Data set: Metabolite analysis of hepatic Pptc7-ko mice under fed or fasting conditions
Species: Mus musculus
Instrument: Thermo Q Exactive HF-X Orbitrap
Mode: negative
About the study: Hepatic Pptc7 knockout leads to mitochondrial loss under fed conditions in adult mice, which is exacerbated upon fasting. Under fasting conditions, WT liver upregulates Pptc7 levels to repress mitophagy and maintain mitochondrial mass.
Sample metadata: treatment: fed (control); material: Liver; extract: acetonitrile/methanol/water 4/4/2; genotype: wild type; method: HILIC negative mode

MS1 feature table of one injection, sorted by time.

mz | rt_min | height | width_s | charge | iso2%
188.0170 | 7.65 | 2.3e6 | 7 | 1 | -
68.0131 | 7.65 | 1.2e6 | 13 | - | -
524.2779 | 7.67 | 8.9e5 | 4 | 1 | -
261.0291 | 7.67 | 5.2e5 | 8 | - | -
140.9074 | 7.68 | 1.9e6 | 5 | - | -
141.1234 | 7.68 | 1.3e6 | 3 | - | -
120.0373 | 7.68 | 9.7e5 | 66 | - | -
146.8494 | 7.68 | 8.8e5 | 15 | - | -
500.2784 | 7.68 | 7.3e5 | 4 | 1 | -
141.0471 | 7.68 | 7.1e5 | 8 | - | -
147.0792 | 7.68 | 6.7e5 | 3 | - | -
626.3464 | 7.68 | 6.0e5 | 10 | - | -
188.0921 | 7.70 | 6.3e5 | 8 | - | -
129.0184 | 7.71 | 1.6e6 | 13 | 1 | -
146.9075 | 7.71 | 1.6e6 | 28 | - | -
155.8733 | 7.71 | 1.2e6 | 29 | - | -
102.0186 | 7.71 | 1.1e6 | 29 | - | -
215.0532 | 7.71 | 9.8e5 | 4 | - | -
127.8963 | 7.71 | 6.4e5 | 28 | - | -
327.2328 | 7.71 | 6.2e5 | 9 | - | -
303.2327 | 7.71 | 6.1e5 | 9 | - | -
313.0392 | 7.71 | 5.1e5 | 4 | - | -
248.9730 | 7.72 | 1.4e6 | 36 | - | -
148.9057 | 7.72 | 6.9e5 | 8 | - | -
157.8712 | 7.72 | 5.4e5 | 29 | - | -
281.0513 | 7.73 | 4.2e6 | 13 | - | -
89.0074 | 7.73 | 2.6e6 | 3 | - | -
171.0144 | 7.73 | 1.2e6 | 15 | - | -
580.3619 | 7.73 | 8.9e5 | 5 | 1 | -
242.0778 | 7.73 | 7.6e5 | 5 | - | -
329.0164 | 7.73 | 6.3e5 | 5 | - | -
285.0937 | 7.73 | 6.2e5 | 4 | - | -
231.0356 | 7.74 | 2.1e6 | 15 | - | -
280.0672 | 7.74 | 1.5e6 | 13 | 1 | -
111.0078 | 7.74 | 1.2e6 | 18 | - | -
79.9563 | 7.74 | 9.6e5 | 6 | - | -
205.9625 | 7.74 | 8.8e5 | 13 | - | -
124.0064 | 7.74 | 7.2e5 | 7 | - | -
579.3490 | 7.74 | 5.5e5 | 6 | - | -
71.0127 | 7.75 | 2.2e6 | 4 | - | -
279.2327 | 7.75 | 8.8e5 | 96 | - | -
514.2840 | 7.75 | 4.9e5 | 4 | - | -
89.1406 | 7.75 | 5.5e5 | 3 | - | -
389.0376 | 7.77 | 1.2e6 | 4 | - | -
146.9820 | 7.77 | 9.6e5 | 16 | - | -
291.0571 | 7.78 | 3.8e6 | 7 | 1 | 16
277.0239 | 7.78 | 3.7e6 | 7 | 1 | -
261.0465 | 7.78 | 2.7e6 | 9 | - | -
608.3563 | 7.78 | 1.1e6 | 4 | - | -
89.4544 | 7.78 | 9.3e5 | 6 | - | -
222.0108 | 7.79 | 3.9e6 | 5 | - | -
148.9902 | 7.79 | 2.6e6 | 6 | - | -
524.2776 | 7.79 | 1.3e6 | 4 | - | -
88.4085 | 7.79 | 1.2e6 | 5 | - | -
111.0190 | 7.79 | 1.1e6 | 8 | - | -
89.6450 | 7.79 | 9.4e5 | 7 | - | -
89.3100 | 7.79 | 8.1e5 | 4 | - | -
88.7375 | 7.79 | 7.8e5 | 4 | - | -
305.9895 | 7.79 | 6.7e5 | 6 | - | -
175.0047 | 7.79 | 6.4e5 | 13 | - | -
264.0441 | 7.79 | 4.7e5 | 13 | - | -
298.9893 | 7.80 | 3.0e6 | 5 | - | -
425.0648 | 7.80 | 9.8e5 | 5 | - | -
89.4124 | 7.80 | 9.7e5 | 5 | - | -
89.4549 | 7.80 | 9.6e5 | 7 | - | -
326.0051 | 7.80 | 8.2e5 | 6 | - | -
632.3564 | 7.80 | 5.9e5 | 4 | - | -
155.9511 | 7.80 | 4.7e5 | 8 | - | -
217.0114 | 7.81 | 3.7e6 | 5 | - | -
243.9677 | 7.81 | 3.6e6 | 9 | - | -
313.0515 | 7.81 | 3.2e6 | 6 | 1 | -
88.6368 | 7.81 | 2.0e6 | 4 | - | -
185.0115 | 7.81 | 2.0e6 | 10 | - | -
88.5956 | 7.81 | 1.9e6 | 4 | - | -
419.0477 | 7.81 | 1.4e6 | 6 | - | -
220.7984 | 7.81 | 1.3e6 | 5 | - | -
612.3873 | 7.81 | 1.3e6 | 5 | - | -
500.2774 | 7.81 | 1.2e6 | 3 | - | -
221.2222 | 7.81 | 9.4e5 | 5 | - | -
403.0704 | 7.81 | 9.1e5 | 8 | - | -
373.0597 | 7.81 | 6.1e5 | 11 | - | -
71.0128 | 7.82 | 4.0e6 | 6 | - | -
584.3565 | 7.82 | 2.0e6 | 4 | 1 | -
89.4132 | 7.82 | 1.1e6 | 6 | - | -
82.0287 | 7.82 | 1.1e6 | 8 | - | -
283.0409 | 7.82 | 1.1e6 | 9 | - | -
340.9668 | 7.82 | 4.7e5 | 7 | - | -
72.9920 | 7.83 | 5.0e5 | 7 | - | -
478.2933 | 7.84 | 9.9e5 | 3 | - | -
262.9894 | 7.85 | 1.5e6 | 14 | - | -
248.0164 | 7.85 | 4.9e5 | 2 | - | -
129.0184 | 7.86 | 1.7e6 | 8 | - | -
227.2013 | 7.86 | 7.6e5 | 3 | - | -
127.0011 | 7.86 | 6.9e5 | 2 | - | -
476.2774 | 7.86 | 5.9e5 | 3 | - | -
582.3777 | 7.87 | 3.9e6 | 4 | 1 | 7
580.3621 | 7.87 | 1.1e6 | 4 | 1 | -
508.3406 | 7.87 | 1.0e6 | 4 | 1 | -
313.0391 | 7.87 | 4.9e5 | 7 | - | -
452.2782 | 7.88 | 4.3e6 | 3 | 1 | -
